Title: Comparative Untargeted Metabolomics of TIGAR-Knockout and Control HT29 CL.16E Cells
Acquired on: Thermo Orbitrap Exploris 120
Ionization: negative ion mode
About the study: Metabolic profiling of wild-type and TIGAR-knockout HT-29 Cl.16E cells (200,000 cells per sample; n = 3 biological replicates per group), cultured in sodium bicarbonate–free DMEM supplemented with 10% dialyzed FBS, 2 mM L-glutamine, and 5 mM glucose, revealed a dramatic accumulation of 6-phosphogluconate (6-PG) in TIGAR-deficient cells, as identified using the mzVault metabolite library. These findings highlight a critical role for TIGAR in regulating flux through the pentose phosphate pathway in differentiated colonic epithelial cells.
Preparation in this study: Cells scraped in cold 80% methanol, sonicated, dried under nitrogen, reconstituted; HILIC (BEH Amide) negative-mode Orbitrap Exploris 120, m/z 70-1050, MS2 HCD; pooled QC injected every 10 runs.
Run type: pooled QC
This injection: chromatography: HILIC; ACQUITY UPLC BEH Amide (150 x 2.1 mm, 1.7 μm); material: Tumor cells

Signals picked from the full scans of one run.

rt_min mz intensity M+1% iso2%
7.53 98.025 1.3e5 - -
7.53 140.940 1.0e5 - -
7.53 116.960 1.7e5 - -
7.54 89.043 5.2e5 - -
7.54 156.952 2.6e5 - -
7.55 81.991 1.5e5 - -
7.55 118.952 1.4e5 - -
7.57 116.929 2.7e5 - -
7.57 74.991 1.8e5 - -
7.57 98.025 1.2e5 - -
7.58 95.980 9.6e5 - -
7.58 120.017 3.5e5 - -
7.58 88.040 3.2e5 - -
7.58 134.047 3.1e5 - -
7.58 85.029 8.9e4 - -
7.59 89.024 3.8e5 - -
7.59 91.022 2.8e5 - -
7.59 134.973 8.3e5 - -
7.59 80.012 7.1e5 - -
7.59 75.009 1.0e5 - -
7.59 73.029 8.6e4 - -
7.60 94.977 1.5e5 - -
7.60 116.929 2.7e5 - -
7.60 145.984 2.5e5 - -
7.60 102.056 1.8e5 - -
7.61 89.043 4.8e5 - -
7.61 74.991 1.6e5 - -
7.61 109.016 1.2e5 - -
7.62 84.991 1.8e5 - -
7.62 81.991 1.8e5 - -
7.63 80.012 8.6e5 - -
7.63 120.017 3.1e5 - -
7.63 88.040 3.1e5 - -
7.63 111.020 1.5e5 - -
7.64 96.970 5.6e5 - -
7.64 114.056 2.1e5 - -
7.64 84.991 2.2e5 - -
7.64 98.025 1.2e5 - -
7.64 158.944 9.9e4 - -
7.65 89.043 4.6e5 - -
7.65 134.047 2.9e5 - -
7.65 80.965 1.4e5 - -
7.67 93.021 6.8e5 - -
7.67 96.970 5.0e5 - -
7.67 80.002 1.5e5 - -
7.68 81.991 3.3e5 - -
7.68 91.022 2.5e5 - -
7.68 80.012 9.0e5 - -
7.68 95.980 9.0e5 - -
7.68 84.991 2.3e5 - -
7.68 74.025 2.1e5 - -
7.69 96.970 4.8e5 - -
7.70 77.970 3.9e5 - -
7.70 89.024 3.2e5 - -
7.70 120.017 2.9e5 - -
7.70 96.985 1.5e5 - -
7.70 116.929 2.4e5 - -
7.72 74.992 1.3e5 - -
7.72 93.021 6.5e5 - -
7.72 98.025 1.1e5 - -
7.73 80.012 9.8e5 - -
7.73 91.022 2.6e5 - -
7.73 147.963 1.9e5 - -
7.74 96.970 4.0e5 - -
7.74 81.991 3.4e5 - -
7.74 106.986 2.9e5 - -
7.74 91.030 1.2e5 - -
7.75 78.959 4.1e5 - -
7.76 96.970 4.2e5 - -
7.76 89.043 4.1e5 - -
7.76 77.970 3.5e5 - -
7.76 134.047 2.5e5 - -
7.76 80.965 1.4e5 - -
7.76 85.029 9.1e4 - -
7.78 84.991 2.8e5 - -
7.78 80.012 9.5e5 3 -
7.78 91.030 1.1e5 - -
7.79 134.047 2.5e5 - -
7.79 89.043 3.7e5 - -
7.79 91.022 2.7e5 - -
7.79 78.967 2.5e5 - -
7.79 159.009 1.6e5 - -
7.79 124.963 9.8e4 - -
7.80 145.984 3.6e5 - -
7.80 74.025 1.7e5 - -
7.81 124.972 8.3e4 - -
7.82 78.959 3.6e5 - -
7.82 98.025 1.1e5 - -
7.82 112.015 1.4e5 - -
7.83 95.980 9.1e5 - -
7.83 145.984 4.0e5 - -
7.83 89.043 3.8e5 - -
7.83 96.970 3.4e5 - -
7.83 122.972 9.1e4 - -
7.84 134.047 2.5e5 - -
7.84 80.965 1.3e5 - -
7.84 88.040 2.1e5 - -
7.84 135.043 2.1e5 - -
7.84 80.002 1.4e5 - -
7.84 150.962 1.3e5 - -
7.84 94.976 1.3e5 - -
7.85 89.043 3.8e5 - -
7.85 77.970 3.5e5 - -
7.85 112.015 1.4e5 - -
7.86 96.970 3.2e5 - -
7.86 80.012 9.6e5 - -
7.86 96.988 6.3e5 - -
7.86 156.955 4.8e5 - -
7.86 89.024 2.6e5 - -
7.87 81.991 3.8e5 - -
7.87 109.016 1.1e5 - -
7.87 84.991 3.0e5 - -
7.87 120.017 2.7e5 - -
7.87 98.025 1.1e5 - -
7.88 99.006 8.6e4 - -
7.88 89.043 3.8e5 - -
7.88 74.025 1.7e5 - -
7.89 145.984 3.4e5 - -
7.90 80.002 1.4e5 - -
7.90 102.056 1.1e5 - -
7.90 84.991 2.7e5 - -
7.91 80.012 9.6e5 - -
7.91 134.047 2.2e5 - -
7.91 142.974 1.2e5 - -
7.91 96.985 1.6e5 - -
7.92 93.021 6.3e5 - -
7.92 120.017 2.8e5 - -
7.92 109.016 9.7e4 - -
7.92 74.025 2.3e5 - -
7.93 116.929 2.9e5 - -
7.93 102.056 1.3e5 - -
7.94 109.016 1.0e5 - -
7.94 98.025 1.0e5 - -
7.94 89.043 4.7e5 - -
7.94 77.970 4.6e5 - -
7.94 91.022 3.3e5 - -
7.94 74.991 2.0e5 - -
7.94 72.970 9.6e4 - -
7.95 88.040 2.8e5 - -
7.95 73.029 1.0e5 - -
7.95 118.952 1.7e5 - -
7.95 80.002 1.6e5 - -
7.95 85.029 1.3e5 - -
7.95 84.991 1.2e5 - -
7.96 111.020 1.7e5 - -
7.96 102.056 1.5e5 - -
7.97 77.970 5.4e5 - -
7.97 95.986 1.9e5 - -
7.97 80.965 1.8e5 - -
7.97 119.035 1.7e5 - -
7.97 87.045 1.2e5 - -
7.97 136.962 8.1e4 - -
7.97 94.977 1.6e5 - -
7.98 93.009 1.9e5 - -
7.98 91.030 1.6e5 - -
7.98 80.002 1.4e5 - -
7.98 116.929 8.5e5 - -
7.98 93.021 6.8e5 - -
7.98 134.047 3.5e5 - -
7.99 88.040 3.0e5 - -
7.99 87.045 1.2e5 - -
7.99 112.015 1.7e5 - -
7.99 85.029 1.5e5 - -
8.00 80.965 1.7e5 - -
8.00 72.993 1.1e5 - -
8.00 119.023 9.3e4 - -
8.00 89.024 4.2e5 - -
8.01 77.970 5.7e5 - -
8.01 89.043 4.7e5 - -
8.01 74.991 1.9e5 - -
8.01 119.021 1.3e5 - -
8.01 72.970 1.0e5 - -
8.01 119.023 8.8e4 - -
8.01 94.977 2.1e5 - -
8.01 80.012 1.5e5 - -
8.02 91.022 3.6e5 - -
8.02 109.016 1.1e5 - -
8.03 75.009 1.0e5 - -
8.04 111.020 2.1e5 - -
8.04 94.977 1.9e5 - -
8.04 73.029 1.1e5 - -
8.04 80.002 1.5e5 - -
8.05 119.035 2.7e5 - -
8.05 94.977 1.9e5 - -
8.06 112.015 1.8e5 - -
8.06 91.030 1.5e5 - -
8.07 134.047 3.7e5 - -
8.07 88.040 3.4e5 - -
8.07 96.985 2.3e5 - -
8.07 89.024 4.7e5 - -
8.08 77.970 6.6e5 - -
8.08 74.025 2.6e5 - -
8.08 80.965 1.8e5 - -
8.08 128.035 9.9e4 - -
8.08 91.022 3.8e5 - -
8.08 85.029 1.4e5 - -
8.10 89.043 4.9e5 - -
8.10 102.056 1.6e5 - -
8.10 75.009 1.2e5 - -
8.10 109.016 1.0e5 - -
8.10 91.022 3.8e5 - -
8.10 122.968 2.7e5 - -
8.11 154.062 6.4e5 - -
8.11 74.991 2.2e5 - -
8.11 119.023 1.0e5 - -
8.12 93.021 6.7e5 - -
8.12 77.970 6.2e5 - -
8.12 114.056 2.5e5 - -
8.12 100.986 2.4e5 - -
8.12 94.977 2.1e5 - -
8.13 102.056 1.7e5 - -
8.13 80.002 1.5e5 - -
8.13 89.024 5.0e5 - -
8.13 98.025 1.5e5 - -
8.15 80.965 1.8e5 - -
8.15 80.002 1.4e5 - -
8.16 91.022 3.9e5 - -
8.17 96.985 2.6e5 - -
8.17 89.024 5.0e5 - -
8.17 85.029 1.5e5 6 -
8.17 75.009 1.2e5 - -
8.18 93.021 6.6e5 - -
8.18 77.970 6.5e5 - -
8.18 89.043 4.5e5 - -
8.18 134.047 3.3e5 - -
8.18 73.029 1.3e5 - -
8.18 74.991 2.3e5 - -
8.18 114.056 2.2e5 - -
8.18 145.098 2.0e5 - -
8.19 135.043 2.1e5 - -
8.19 133.014 2.1e5 - -
8.20 77.970 6.5e5 - -
8.21 89.043 4.5e5 - -
8.21 78.974 8.8e4 - -
8.21 93.021 6.8e5 - -
8.22 88.040 2.7e5 - -
8.23 96.985 2.6e5 - -
8.23 91.022 4.2e5 - -
8.23 102.056 1.6e5 - -
8.23 98.025 1.4e5 - -
8.24 93.021 6.9e5 - -
8.25 116.929 8.4e5 - -
8.25 91.022 3.9e5 - -
8.25 74.025 2.7e5 - -
8.25 88.040 3.1e5 - -
8.26 77.970 6.4e5 - -
8.26 114.056 2.2e5 - -
8.26 90.010 1.2e5 - -
8.27 93.009 2.1e5 - -
8.27 80.002 1.7e5 - -
8.27 91.030 1.6e5 - -
8.27 85.004 1.4e5 - -
8.29 91.022 3.9e5 - -
8.29 96.985 3.0e5 - -
8.29 94.977 2.4e5 - -
8.30 89.043 4.7e5 - -
8.30 78.967 4.4e5 - -
8.30 74.994 2.1e5 - -
8.31 134.047 3.6e5 - -
8.32 89.024 5.3e5 - -
8.32 112.015 1.7e5 - -
8.32 74.025 2.5e5 - -
8.32 85.030 1.2e5 - -
8.33 88.040 3.1e5 - -
8.33 90.971 1.0e5 - -
8.35 74.025 2.5e5 - -
8.36 89.024 5.3e5 - -
8.36 74.991 2.4e5 - -
8.36 114.056 2.0e5 - -
8.36 98.025 1.7e5 - -
8.36 91.022 4.0e5 - -
8.36 87.045 1.4e5 - -
8.37 77.970 8.9e5 - -
8.37 93.021 7.2e5 - -
8.37 78.967 5.5e5 - -
8.38 80.965 2.0e5 - -
8.38 91.022 4.1e5 - -
8.38 112.955 8.4e4 - -
8.39 117.929 2.5e5 - -
8.39 137.941 3.1e5 - -
8.39 74.025 2.2e5 - -
8.40 89.024 4.8e5 - -
8.41 155.947 1.2e5 - -
8.41 119.021 1.2e5 - -
8.42 93.021 9.1e5 - -
8.42 80.002 2.0e5 - -
8.43 78.959 7.1e5 - -
8.43 86.025 7.8e4 - -
8.44 120.017 9.8e5 11 -
8.44 76.969 7.0e5 - -
8.44 91.022 4.8e5 - -
8.44 137.941 4.6e5 - -
8.44 154.062 4.4e5 - -
8.44 76.967 2.5e5 - -
8.44 93.001 1.9e5 - -
8.44 119.011 1.4e5 - -
8.44 118.927 1.1e5 - -
8.45 117.929 3.6e5 - -
8.45 91.030 2.4e5 - -
8.45 114.934 1.5e5 - -
8.45 96.985 6.1e5 - -
8.45 119.023 1.6e5 - -
8.46 137.028 4.0e5 - -
8.46 95.004 9.8e4 - -
8.47 94.977 5.6e5 - -
8.47 89.043 5.0e5 6 -
8.47 94.971 9.4e4 - -
8.48 96.985 6.3e5 - -
8.48 89.024 3.9e5 - -
8.48 87.045 2.5e5 - -
8.48 95.042 1.2e5 - -
8.48 94.989 8.7e4 - -
8.48 134.973 4.3e5 - -
8.48 133.033 1.6e5 - -
8.49 95.025 9.4e4 - -
8.50 112.015 2.4e5 - -
8.50 73.030 1.4e5 - -
8.50 93.021 1.0e6 - -
8.51 94.988 1.3e5 - -
8.51 101.006 1.0e5 - -
8.51 89.024 3.8e5 - -
8.51 85.030 2.8e5 - -
8.51 74.991 2.2e5 - -
8.52 119.023 1.7e5 - -
8.52 94.983 8.2e5 - -
8.52 94.985 4.9e5 - -
8.53 85.030 2.6e5 - -
8.53 74.991 2.3e5 - -
8.53 76.967 2.0e5 - -
8.53 95.005 1.1e5 - -
8.54 117.001 1.2e5 - -
8.54 93.021 9.3e5 - -
8.54 94.977 4.1e5 - -
8.54 119.035 2.4e5 - -
8.55 89.024 3.5e5 - -
8.57 94.977 4.5e5 - -
8.57 109.016 1.6e5 - -
8.58 120.017 7.7e5 - -
8.59 119.011 9.6e4 - -
8.59 135.042 3.6e5 - -
8.60 85.029 2.8e5 - -
8.61 89.043 5.3e5 - -
8.61 94.977 4.2e5 - -
8.62 96.985 4.6e5 - -
8.62 119.023 1.4e5 - -
8.63 89.024 3.1e5 - -
8.65 85.029 2.7e5 - -
8.65 87.045 2.4e5 - -
8.65 119.035 2.1e5 - -
8.66 93.021 9.1e5 - -
8.66 74.025 1.5e5 - -
8.66 109.016 1.4e5 - -
8.67 87.045 2.3e5 8 -
8.69 93.021 8.4e5 - -
8.69 89.024 2.6e5 - -
8.69 134.047 2.3e5 - -
8.70 112.052 1.0e6 - -
8.70 96.985 3.4e5 - -
8.70 91.022 2.6e5 - -
8.70 85.029 2.7e5 - -
8.70 78.959 1.6e5 - -
8.71 89.024 2.8e5 - -
8.71 109.016 1.5e5 - -
8.71 119.023 1.2e5 - -
8.72 134.973 3.3e5 - -
8.73 87.045 2.2e5 - -
8.73 91.030 2.7e5 - -
8.73 80.002 1.8e5 - -
8.74 89.043 5.0e5 - -
8.74 89.024 2.6e5 - -
8.75 137.941 2.9e5 - -
8.75 91.030 2.5e5 - -
8.75 119.035 1.8e5 - -
8.76 95.986 8.6e4 - -
8.77 93.009 3.8e5 - -
8.77 144.967 3.7e5 - -
8.78 77.970 7.8e5 - -
8.78 85.029 3.0e5 - -
8.78 156.955 8.2e4 - -
8.79 89.024 2.4e5 - -
8.79 112.052 8.8e5 - -
8.79 89.043 5.0e5 - -
8.80 112.015 2.2e5 - -
8.80 134.973 3.5e5 - -
8.80 134.047 2.3e5 - -
8.80 89.024 2.2e5 - -
8.80 80.002 1.8e5 6 -
8.80 98.025 1.2e5 - -
8.81 120.017 5.3e5 - -
8.81 89.043 5.2e5 - -
8.81 94.977 2.9e5 - -
8.81 94.977 2.7e5 - -
8.81 109.016 1.6e5 - -
8.81 93.021 9.2e5 - -
8.81 137.941 3.5e5 - -
8.81 128.997 8.0e4 - -
8.82 112.052 8.7e5 - -
8.83 94.977 2.7e5 - -
8.83 77.970 8.1e5 - -
8.84 96.985 3.0e5 - -
